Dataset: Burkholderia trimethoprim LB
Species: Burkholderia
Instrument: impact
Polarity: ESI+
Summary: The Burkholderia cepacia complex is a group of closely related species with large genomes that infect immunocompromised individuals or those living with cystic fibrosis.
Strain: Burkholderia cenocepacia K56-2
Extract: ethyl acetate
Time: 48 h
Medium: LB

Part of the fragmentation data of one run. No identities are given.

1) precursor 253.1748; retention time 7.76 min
253.177	100
251.125	16
207.113	16
144.044	7
86.097	5

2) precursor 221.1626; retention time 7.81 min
149.023	100
221.164	90
135.091	32
150.115	18
151.122	14
121.028	11
136.097	7
150.026	5
203.153	4
160.099	3
173.106	3

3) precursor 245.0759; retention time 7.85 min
100.076	100
195.988	50
228.967	14
245.079	12
120.081	10
194.980	7
166.985	7
196.992	7
101.079	6
118.086	5
70.065	5
154.072	5
98.060	4
204.981	4
167.993	4
101.060	3

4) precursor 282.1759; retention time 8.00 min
209.126	100
165.112	86
167.060	70
197.102	60
282.179	54
252.181	48
185.071	43
122.058	31
95.034	27
108.042	24
252.113	23
238.097	23
114.091	18
143.061	15
166.116	13
82.065	12
213.066	12
110.057	12
224.117	9
253.120	9
210.129	9
135.092	9
253.185	8
180.100	8
198.105	7
195.055	7
220.167	6
151.097	6
195.111	5
109.050	5
123.066	4
196.094	4
236.175	4
119.049	3
168.064	3

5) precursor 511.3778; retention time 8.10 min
252.193	100
282.178	47
209.126	16
253.195	15
165.112	12
253.141	7
283.182	6
251.026	6
95.035	5
122.058	5
197.102	5
108.042	5
250.176	3

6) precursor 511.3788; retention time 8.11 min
252.193	100
282.178	30
209.126	15
253.196	13
165.112	10
197.102	6
95.034	5
122.058	5
283.183	4
108.042	4
180.100	3

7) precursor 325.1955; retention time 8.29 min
263.081	100
325.199	58
323.103	55
264.085	44
206.083	32
323.230	30
291.076	22
207.089	17
309.087	13
235.085	12
292.079	10
205.076	9
167.061	8
185.070	8
234.077	7
310.090	6
281.094	6
217.075	5
180.080	5
236.090	4
265.086	4

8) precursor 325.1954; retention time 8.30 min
263.082	100
325.199	97
323.103	57
264.085	40
206.084	36
323.231	26
207.089	17
291.076	17
309.088	16
185.071	14
235.086	10
281.092	10
167.061	10
205.076	10
292.079	7
217.075	6
310.088	5

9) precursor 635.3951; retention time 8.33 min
381.249	100
183.149	59
382.253	24
112.076	17
154.122	8
166.147	6
184.152	5
125.059	4
72.081	4
124.076	4
84.082	4
205.133	3
86.096	3
165.139	3
111.091	3
99.093	3

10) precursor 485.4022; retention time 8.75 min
243.206	100
99.092	70
226.203	35
225.196	26
244.209	15
83.073	10
183.149	8
100.096	7
207.185	7
127.112	6
100.076	5
117.102	5
227.206	4
82.066	3

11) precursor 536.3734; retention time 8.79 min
294.178	100
265.188	57
221.126	32
106.026	23
134.057	21
177.112	13
295.182	13
209.102	12
264.181	12
266.192	9
120.042	5
222.128	4
110.057	3

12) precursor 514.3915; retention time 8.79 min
243.206	100
99.092	62
226.203	32
225.196	23
244.210	13
83.073	7
183.148	7
207.185	6
127.111	5
100.097	5
227.206	4
117.102	4
100.076	4
242.197	3

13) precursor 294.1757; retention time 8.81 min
221.126	100
106.026	80
177.112	72
209.102	69
134.057	63
264.180	41
294.178	40
282.052	26
222.130	13
120.042	11
107.032	8
178.115	8
110.058	7
265.184	7
232.166	5
210.106	5
135.064	5

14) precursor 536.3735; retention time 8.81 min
294.178	100
265.188	57
221.126	30
106.026	21
134.057	19
209.102	13
295.181	13
177.112	12
264.181	11
266.191	6
120.042	4
110.058	3
222.129	3

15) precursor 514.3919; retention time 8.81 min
243.206	100
99.092	65
226.203	31
225.196	24
244.209	15
83.073	10
183.148	7
207.185	6
100.096	6
227.207	5
100.076	5
127.112	4
242.199	4
117.102	4

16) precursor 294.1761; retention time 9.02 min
106.026	100
209.102	63
221.126	61
177.112	54
264.180	33
294.178	32
110.058	9
178.116	9
107.032	9
222.128	7
210.105	6
232.166	6
120.042	5
265.185	5
134.058	4
148.073	4

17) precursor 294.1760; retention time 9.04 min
106.027	100
221.126	65
177.112	64
209.102	62
264.181	38
294.179	33
110.058	11
144.044	8
107.032	7
178.117	6
265.183	6
222.128	6
232.166	6
134.058	6
210.105	6
120.042	5
121.049	4
223.141	4
148.073	3
266.195	3
177.994	3
211.115	3

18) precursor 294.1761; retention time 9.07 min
106.027	100
223.142	83
179.128	78
177.112	73
209.102	71
221.126	66
211.118	51
294.179	46
266.195	44
264.181	42
108.042	24
95.034	23
110.057	17
122.058	16
178.117	14
144.045	13
107.032	11
210.107	11
152.017	7
134.057	7
177.995	7
265.185	7
150.089	6
234.181	6
120.042	6
148.074	6
136.073	5
149.021	5

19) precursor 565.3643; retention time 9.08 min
296.194	100
294.178	98
223.142	35
106.027	31
221.126	27
179.128	22
244.214	16
211.118	14
209.102	14
266.196	13
177.112	13
264.180	11
95.034	9
157.145	7
295.181	7
110.057	7
108.042	7
122.057	5
242.199	5
312.159	5
330.170	4
150.089	4
555.366	4
181.133	3
194.115	3

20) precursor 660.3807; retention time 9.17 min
105.070	100
121.065	51
387.179	41
267.122	14
388.183	10
106.073	9
129.054	9
244.214	8
147.065	7
93.070	4
111.044	4
122.068	4
69.034	3

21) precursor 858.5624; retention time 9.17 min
585.362	100
512.311	42
312.159	36
330.169	33
586.366	29
555.365	26
397.212	14
348.181	13
513.313	10
384.203	8
556.368	7
399.227	6
468.296	6
411.227	6
587.364	5
313.117	5
283.168	5
313.163	4
331.173	4
439.257	3
300.110	3

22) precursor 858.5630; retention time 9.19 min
585.362	100
512.311	41
312.158	38
330.169	34
586.366	29
555.365	24
348.180	14
397.212	14
513.314	10
556.368	7
384.204	6
399.227	6
587.368	5
331.173	5
313.160	5
411.226	5
468.297	5
283.168	4
313.117	4
301.179	3
300.110	3
398.215	3
439.258	3

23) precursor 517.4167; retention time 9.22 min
244.218	100
198.221	49
157.146	25
245.224	14
227.211	13
86.060	10
243.206	8
246.080	7
199.223	6
100.076	6
73.052	6
114.091	6
216.183	5
99.092	5
189.135	4
158.150	3
226.203	3
156.136	3

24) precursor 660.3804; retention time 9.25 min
105.070	100
121.064	47
387.180	39
267.122	17
129.054	10
106.073	9
388.181	9
244.215	8
147.065	5
93.069	5
111.044	4
122.067	4
69.034	4
157.147	3

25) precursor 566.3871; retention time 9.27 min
296.193	100
223.141	24
179.127	21
211.117	15
266.195	11
244.214	10
297.196	9
95.034	5
157.145	3
108.042	3

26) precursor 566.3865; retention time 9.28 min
296.193	100
223.140	22
179.127	20
211.117	13
244.213	12
266.195	10
297.196	9
95.034	5
157.145	5

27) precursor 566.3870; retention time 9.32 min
296.193	100
223.141	23
179.127	21
244.214	19
211.117	13
266.195	10
297.197	8
157.145	6
95.034	4
245.216	3
312.158	3

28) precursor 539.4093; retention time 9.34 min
266.208	100
296.193	20
267.212	13
223.142	11
179.128	6
297.196	4
265.185	4
268.163	4
211.117	3

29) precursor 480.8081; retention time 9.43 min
313.204	100
217.113	54
313.705	42
244.215	39
344.209	38
414.206	26
432.217	21
208.108	18
310.191	16
249.123	15
344.711	14
157.146	12
269.128	12
338.186	10
322.209	9
212.201	9
353.215	8
314.206	7
241.133	7
329.210	7
227.212	7
366.182	6
415.209	6
364.186	6
245.218	5
221.127	5
345.210	5
251.141	5
250.129	5
433.218	5
226.119	4
127.112	4
86.060	4
153.066	4
144.138	4
353.716	3

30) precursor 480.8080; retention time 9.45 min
313.203	100
217.113	56
244.214	47
344.209	39
313.705	37
414.205	27
432.217	20
208.107	19
344.711	16
314.206	13
157.145	11
212.201	10
353.214	10
310.191	9
322.208	8
415.211	7
249.123	6
227.211	6
433.219	6
245.217	6
329.210	5
251.139	5
338.184	5
269.127	5
86.097	5
345.212	4
226.119	4
127.111	4
353.715	4
315.200	3
366.180	3

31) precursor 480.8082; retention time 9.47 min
313.203	100
217.113	51
344.209	43
244.214	40
313.704	37
414.206	27
432.218	24
208.108	21
344.710	15
157.146	12
314.207	10
212.201	10
322.209	10
251.140	9
227.212	6
245.218	6
329.210	6
415.209	6
433.223	5
100.075	5
226.119	5
353.215	5
249.121	5
127.112	4
345.214	4
86.097	4
144.138	4
86.060	3
353.717	3
310.190	3

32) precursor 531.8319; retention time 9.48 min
395.232	100
404.239	54
395.734	41
404.740	25
244.214	22
258.206	20
396.236	11
132.101	9
405.241	8
157.146	6
86.096	5
257.222	4
245.216	3
212.201	3

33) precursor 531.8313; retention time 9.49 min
395.232	100
404.239	59
395.734	43
404.740	25
244.215	23
258.206	19
396.236	12
132.102	10
157.146	9
405.240	7
86.097	6
245.217	4
227.213	4
259.211	3

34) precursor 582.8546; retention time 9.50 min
395.232	100
582.857	63
404.238	54
395.734	46
404.740	27
396.235	10
405.240	9
376.259	4
396.737	3
312.159	3

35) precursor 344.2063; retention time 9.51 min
313.204	100
217.114	48
313.705	33
208.108	14
330.149	9
209.100	9
212.201	8
322.210	8
195.094	7
314.207	7

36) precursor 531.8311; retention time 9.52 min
395.232	100
404.238	57
395.734	51
404.740	31
244.214	24
258.206	21
396.237	14
132.101	11
157.146	10
405.241	7
86.097	6
227.211	4
245.217	4
396.735	3

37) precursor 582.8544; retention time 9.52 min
395.233	100
582.858	59
404.238	54
395.734	49
404.739	25
396.234	12
405.241	6
376.260	4

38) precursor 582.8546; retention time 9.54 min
395.233	100
582.858	62
404.238	58
395.734	50
404.740	31
396.236	14
405.242	8
396.736	4
376.261	4
397.230	3

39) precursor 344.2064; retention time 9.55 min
313.203	100
217.114	48
313.705	40
208.107	17
322.208	9
330.147	8
209.100	6

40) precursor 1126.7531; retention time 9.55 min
376.259	100
751.510	23
377.263	22
752.512	11
394.270	3
